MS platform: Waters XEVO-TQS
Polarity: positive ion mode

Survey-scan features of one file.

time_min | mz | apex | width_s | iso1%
10.06 | 782.445 | 1.5e7 | 22 | -
10.16 | 796.719 | 1.5e7 | 28 | -
10.21 | 796.271 | 2.2e7 | 28 | -
10.21 | 796.463 | 1.9e7 | 35 | -
10.21 | 796.591 | 1.8e7 | 32 | -
10.21 | 796.207 | 1.8e7 | 32 | -
10.21 | 796.143 | 1.7e7 | 25 | -
10.21 | 796.399 | 1.7e7 | 28 | -
10.21 | 796.335 | 1.6e7 | 28 | -
10.21 | 796.655 | 1.6e7 | 28 | -
10.27 | 796.527 | 1.7e7 | 28 | -
10.27 | 810.288 | 1.6e7 | 28 | -
10.27 | 810.480 | 1.6e7 | 32 | -
10.32 | 810.736 | 1.6e7 | 22 | -
10.32 | 810.672 | 1.6e7 | 19 | -
10.85 | 535.629 | 1.5e7 | 228 | -
10.90 | 536.269 | 1.6e7 | 180 | -
10.90 | 536.333 | 1.5e7 | 225 | -
11.22 | 536.077 | 1.8e7 | 234 | -
11.37 | 611.737 | 1.7e7 | 225 | -
